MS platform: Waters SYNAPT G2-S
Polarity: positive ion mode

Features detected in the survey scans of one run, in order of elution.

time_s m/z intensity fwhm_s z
43 230.984 4.2e2 17 -
44 198.978 7.9e2 14 -
44 189.007 5.7e2 11 -
44 206.948 5.1e2 24 -
44 188.961 4.5e2 8 -
45 178.012 8.1e2 10 -
45 240.025 5.9e2 21 -
45 216.939 4.9e2 12 -
45 296.948 4.4e2 10 -
46 191.050 6.5e2 18 -
46 328.915 4.7e2 24 -
46 152.985 4.3e2 19 -
47 117.013 1.6e3 36 -
47 184.948 1.4e3 35 -
47 275.046 1.0e3 37 -
47 259.026 9.3e2 16 -
47 181.108 5.8e2 29 -
47 194.117 4.9e2 22 -
47 195.912 4.1e2 40 -
48 140.068 2.5e3 43 -
48 250.956 6.1e2 7 -
48 298.964 5.5e2 11 -
48 276.966 4.7e2 15 -
48 221.033 4.2e2 34 -
49 128.964 1.6e3 41 -
49 229.005 1.0e3 20 -
49 198.976 7.2e2 14 -
49 174.127 5.5e2 18 -
49 230.007 4.8e2 11 -
49 186.946 4.5e2 9 -
49 196.983 4.4e2 9 -
49 267.012 4.2e2 12 -
50 235.013 9.7e2 34 -
50 179.992 9.0e2 12 -
50 156.962 6.4e2 29 -
50 266.924 6.1e2 8 -
50 105.013 5.7e2 36 -
50 272.970 5.0e2 9 -
50 196.978 4.7e2 35 -
50 229.981 4.5e2 12 -
50 161.048 4.2e2 7 -
51 162.031 2.4e3 38 -
51 163.027 2.0e3 38 -
51 260.955 1.6e3 33 -
51 181.985 9.0e2 12 -
51 234.019 6.7e2 35 -
51 231.017 6.4e2 17 -
51 175.046 6.0e2 28 -
51 195.997 5.3e2 12 -
51 147.981 4.4e2 19 -
51 328.918 4.2e2 14 -
51 266.930 4.1e2 8 -
52 196.929 7.2e2 27 -
52 161.096 6.8e2 23 -
52 298.969 4.9e2 11 -
52 214.914 4.7e2 21 -
52 194.980 4.6e2 15 -
52 168.976 4.4e2 39 -
52 149.012 4.2e2 5 -
53 312.944 1.9e3 23 -
53 311.938 5.5e2 12 -
54 244.982 1.4e3 38 -
54 208.073 1.3e3 39 -
54 168.955 7.2e2 15 -
54 216.942 6.9e2 9 -
54 164.979 5.5e2 7 -
54 277.043 4.8e2 11 -
54 144.982 4.6e2 10 -
55 291.023 1.4e3 22 1
55 208.071 1.2e3 8 -
55 149.024 5.9e2 44 -
55 189.004 4.7e2 13 -
55 134.930 4.4e2 40 -
56 115.024 4.7e3 39 -
56 467.307 2.2e3 11 1
56 159.050 1.2e3 24 -
56 245.017 5.9e2 24 -
56 314.945 5.2e2 8 -
56 263.957 4.5e2 14 -
56 219.034 4.4e2 16 -
56 259.141 4.2e2 10 -
57 347.264 6.3e3 12 1
57 207.071 6.2e3 39 -
57 187.976 7.7e2 25 -
57 322.972 5.2e2 39 -
57 100.969 5.0e2 38 -
57 348.922 4.6e2 19 -
58 467.304 2.6e3 7 1
58 148.990 1.6e3 42 -
58 164.984 1.5e3 40 -
58 230.926 9.0e2 36 -
58 178.010 8.1e2 19 -
58 140.960 7.1e2 8 -
58 298.962 6.3e2 9 -
58 214.949 5.3e2 14 -
58 261.001 5.0e2 10 -
58 198.959 5.0e2 7 -
58 152.986 4.9e2 8 -
58 314.935 4.8e2 8 -
58 208.996 4.2e2 20 -
59 146.974 6.2e3 41 -
59 239.021 4.8e3 40 -
59 169.990 1.3e3 14 -
59 296.966 1.2e3 38 -
59 145.977 5.2e2 5 -
59 239.949 5.0e2 18 -
59 257.231 4.8e2 7 -
59 190.937 4.2e2 14 -
59 241.022 4.2e2 7 -
59 322.977 4.1e2 15 -
59 209.982 4.1e2 16 -
60 182.951 2.8e3 44 -
60 229.019 1.7e3 24 -
60 239.223 8.1e2 11 -
60 180.995 6.9e2 5 -
60 211.008 4.6e2 15 -
61 290.206 1.3e3 6 -
61 118.087 8.7e2 37 -
61 204.122 5.8e2 8 -
63 257.147 1.9e3 6 -
64 129.139 6.5e3 7 1
64 278.207 4.3e3 11 1
64 203.223 4.1e3 7 -
64 335.265 3.7e3 7 -
64 410.248 2.5e3 10 -
65 112.112 2.7e3 6 -
66 1037.782 4.7e3 4 -
66 736.855 4.6e3 4 -
66 301.074 4.4e3 8 -
66 935.800 4.1e3 4 -
66 1105.770 4.0e3 4 -
66 833.819 3.1e3 4 -
66 272.944 1.6e3 4 -
66 413.264 1.5e3 8 -
66 220.934 1.5e3 4 -
67 786.820 6.6e3 4 -
67 990.784 5.1e3 4 -
67 650.845 4.0e3 4 -
67 1017.289 3.5e3 4 -
67 514.872 3.3e3 4 -
67 744.842 1.8e3 4 -
67 408.917 1.5e3 4 -
68 807.819 5.3e3 3 -
68 582.858 4.3e3 4 -
68 288.921 4.1e3 4 -
68 174.938 3.5e3 5 -
69 106.951 5.0e3 5 -
70 172.058 6.4e3 7 -
70 830.802 4.5e3 6 -
70 276.104 4.1e3 5 -
70 180.904 3.3e3 5 -
71 283.069 5.5e3 3 -
73 1048.085 1.6e3 6 -
74 777.130 5.0e3 12 -
74 813.108 4.2e3 20 -
74 1022.075 3.5e3 7 -
74 847.044 3.2e3 19 -
74 1020.074 2.7e3 13 -
74 789.089 2.3e3 12 -
74 289.097 2.0e3 18 -
74 115.050 1.8e3 23 -
75 460.155 4.9e3 6 -
75 427.067 4.4e3 5 -
75 867.022 4.3e3 17 -
75 904.159 2.6e3 6 -
75 193.120 2.6e3 8 -
75 1000.095 2.6e3 6 -
75 755.149 2.6e3 6 -
75 1140.002 2.5e3 7 -
75 580.116 2.4e3 4 -
75 964.115 2.3e3 12 -
75 346.068 2.2e3 17 -
75 787.083 2.2e3 10 -
75 815.107 2.0e3 8 -
75 705.577 1.5e3 4 -
75 476.124 1.5e3 6 -
75 953.015 1.4e3 6 -
76 331.095 3.7e3 18 -
76 556.074 3.4e3 13 -
76 287.070 3.2e3 21 -
76 962.124 2.0e3 4 -
76 1046.098 1.9e3 11 -
76 640.047 1.6e3 10 -
77 602.054 2.5e3 16 -
77 1138.004 2.3e3 13 -
77 1116.018 1.9e3 15 -
77 431.038 1.8e3 21 -
77 848.048 1.6e3 7 -
77 871.054 1.6e3 5 -
77 753.541 1.5e3 6 -
77 558.070 1.5e3 10 -
77 1084.078 1.5e3 6 -
77 1177.969 1.5e3 6 -
77 970.538 1.5e3 6 -
77 939.056 1.4e3 6 -
77 877.039 1.4e3 6 -
77 638.075 1.2e3 7 -
77 1079.063 1.1e3 4 -
78 928.976 3.7e3 13 1
78 871.024 3.4e3 16 1
